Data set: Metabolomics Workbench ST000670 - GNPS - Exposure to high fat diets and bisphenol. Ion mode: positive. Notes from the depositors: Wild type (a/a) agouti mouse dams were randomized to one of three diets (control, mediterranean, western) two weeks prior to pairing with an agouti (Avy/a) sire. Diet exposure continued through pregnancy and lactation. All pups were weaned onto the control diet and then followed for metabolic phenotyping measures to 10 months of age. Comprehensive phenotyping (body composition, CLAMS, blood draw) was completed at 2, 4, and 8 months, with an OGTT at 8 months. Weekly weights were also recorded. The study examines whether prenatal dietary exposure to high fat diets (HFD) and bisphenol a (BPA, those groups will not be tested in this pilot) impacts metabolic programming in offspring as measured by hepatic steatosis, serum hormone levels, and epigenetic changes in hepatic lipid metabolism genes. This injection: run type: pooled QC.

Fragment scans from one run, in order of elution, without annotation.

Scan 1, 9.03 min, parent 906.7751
184.0721	27
577.5190	95
578.5213	56
579.5231	56
589.4782	28
606.4782	85
607.4850	85
615.4963	43
631.4890	28
632.4940	114
633.4987	120
710.3820	127
711.3792	51
751.5621	101
751.6213	51
871.7316	68
889.7384	64
906.7661	1000

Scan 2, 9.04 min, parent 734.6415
88.1127	134
184.0727	199
317.2078	11
335.2226	20
383.3659	211
435.3490	81
437.3626	89
463.3723	11
601.5178	60
616.1782	27
617.1816	14
656.1793	9
717.5880	43
734.6389	1000

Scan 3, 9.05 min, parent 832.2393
184.0728	22
239.0943	30
281.0489	11
285.0095	9
299.0614	64
355.0693	208
359.0278	25
373.0806	12
415.0363	23
429.0879	34
503.1070	35
577.1238	19
649.5144	21
734.5647	21
734.6370	22
773.5078	26
815.2157	10
832.2406	1000

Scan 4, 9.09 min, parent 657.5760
266.2800	18
284.2927	37
337.2722	51
368.3877	41
429.3712	22
616.6278	19
617.5865	89
634.6474	444
635.5977	47
652.6581	334
657.5776	1000

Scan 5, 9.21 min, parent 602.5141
68.0634	30
88.1129	345
212.1197	61
602.5128	1000

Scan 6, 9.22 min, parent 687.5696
319.2250	60
369.3488	168
370.3499	21
383.3307	331
387.3601	28
411.3444	99
439.3776	78
467.4064	72
495.4405	29
523.4968	29
529.4654	19
551.5025	88
579.5220	21
671.5371	27
671.5717	202
684.5448	55
684.6194	432
687.5649	1000

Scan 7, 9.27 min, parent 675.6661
360.3504	581
638.5786	56
640.6243	1000
641.6904	196
641.9089	63
642.0675	72
642.1069	95
642.2751	246
642.4735	193
642.6639	150
642.8745	96
658.6364	70
675.6613	98

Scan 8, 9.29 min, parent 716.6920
59.0623	356
381.3491	21
680.6194	28
703.5599	45
703.6913	510
716.6892	1000

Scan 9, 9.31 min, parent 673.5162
358.3403	151
367.3353	232
369.3511	219
370.3549	356
371.3586	223
638.6141	1000
639.6239	100
640.6357	44

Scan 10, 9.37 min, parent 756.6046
184.0727	39
337.2419	17
343.2270	29
355.2507	96
369.3508	128
373.2626	49
664.6454	384
696.5858	228
714.5955	17
756.6101	1000

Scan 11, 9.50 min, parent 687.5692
319.2261	203
369.3510	1000
687.5646	506

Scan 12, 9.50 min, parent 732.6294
319.2244	53
341.2068	177
369.3502	271
687.5649	68
709.5494	1000
709.6245	56
732.6246	445

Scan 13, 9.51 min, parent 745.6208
59.0621	135
184.0720	12
319.2262	20
341.2089	22
369.3497	179
687.5706	21
709.5477	268
709.6171	15
732.5372	22
732.5577	12
732.6276	276
732.7043	23
745.6196	1000

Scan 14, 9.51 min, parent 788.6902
102.1278	89
184.0721	455
491.4071	60
601.5173	99
745.6229	106
758.5646	1000

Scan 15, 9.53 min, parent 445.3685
135.1136	41
137.0601	73
139.0744	65
161.1342	56
162.1325	54
217.1194	62
277.2154	100
288.2733	72
370.1295	72
370.3564	1000
428.3706	58
445.3630	285

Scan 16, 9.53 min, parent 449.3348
59.0621	1000
204.1263	50
370.3586	252
428.3531	48
445.3694	300
449.3385	389

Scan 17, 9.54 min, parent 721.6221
59.0622	122
277.2137	9
295.2285	24
369.3520	77
370.3553	14
580.5332	17
663.5878	13
685.5493	224
708.4279	19
708.5016	31
708.6284	157
709.5479	44
721.6228	1000

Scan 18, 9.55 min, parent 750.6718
88.1128	246
580.5336	22
685.5518	65
708.6221	48
721.4729	41
721.6197	513
750.6729	1000

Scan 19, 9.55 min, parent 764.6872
102.1274	115
493.4233	49
617.1799	46
721.4918	42
721.6216	207
750.5560	185
750.6705	1000
764.6823	522

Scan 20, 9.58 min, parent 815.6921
184.0723	167
185.0752	14
197.0794	28
494.4270	17
517.4252	19
518.4276	35
544.4455	14
547.4681	16
548.4721	26
599.5081	15
600.5045	32
602.5219	30
784.5818	196
795.5676	13
795.6263	243
797.5413	30
798.6538	40
815.6938	1000

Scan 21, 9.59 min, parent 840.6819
184.0723	246
337.2736	70
543.4382	398
545.4528	127
548.4729	60
569.4569	51
597.4855	108
599.5013	566
600.5062	67
601.5140	84
602.5253	61
782.5637	134
798.6577	59
815.5544	71
815.6290	138
815.6912	1000
822.5558	93
823.6814	260

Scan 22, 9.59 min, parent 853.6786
59.0620	70
543.4362	112
599.5019	178
815.6978	62
823.6732	61
840.5836	80
840.6997	1000
853.6774	885

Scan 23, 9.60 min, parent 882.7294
88.1120	47
184.0731	47
599.4988	78
823.6729	40
836.6917	32
840.6442	34
840.7010	234
853.6345	39
853.6807	788
853.7788	51
865.6835	50
882.7297	1000

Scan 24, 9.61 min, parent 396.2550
55.0565	35
59.0500	24
59.0574	99
87.0479	47
88.1106	234
101.0611	141
101.0686	39
102.1260	12
115.0759	25
127.0713	13
129.0493	27
159.0637	152
217.1410	34
313.2039	69
353.9308	22
379.2417	114
396.2588	1000

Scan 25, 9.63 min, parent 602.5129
88.1126	215
143.0148	98
212.1171	85
329.2129	270
455.3405	44
515.3490	45
515.4119	1000
532.3832	70
532.4363	200
602.5195	471

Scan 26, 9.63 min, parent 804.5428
184.0723	25
413.2652	288
414.2687	287
515.4122	42
602.4749	19
602.5197	74
603.5319	18
621.4839	104
744.4409	16
745.4724	82
786.6028	15
786.7585	30
804.5472	1000

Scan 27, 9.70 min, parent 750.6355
88.1132	171
219.1002	48
379.2690	47
435.3161	40
471.3835	348
478.3869	892
483.4508	39
527.4444	767
621.4896	60
677.5490	330
733.6109	254
750.6384	1000

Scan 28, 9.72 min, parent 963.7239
291.2312	371
347.2585	88
557.4554	135
599.4966	175
602.5218	128
625.5223	120
626.5211	254
641.5104	117
642.5175	176
655.4946	382
758.5700	131
810.6010	430
836.7741	118
845.6614	1000
845.7408	189
854.5710	86
854.7195	924
946.7664	213

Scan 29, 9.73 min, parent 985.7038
291.2313	18
655.4905	24
656.4946	41
963.7516	16
964.7289	381
981.7648	146
982.2834	28
985.7066	1000

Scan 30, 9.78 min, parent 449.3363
59.0623	1000
449.3370	458
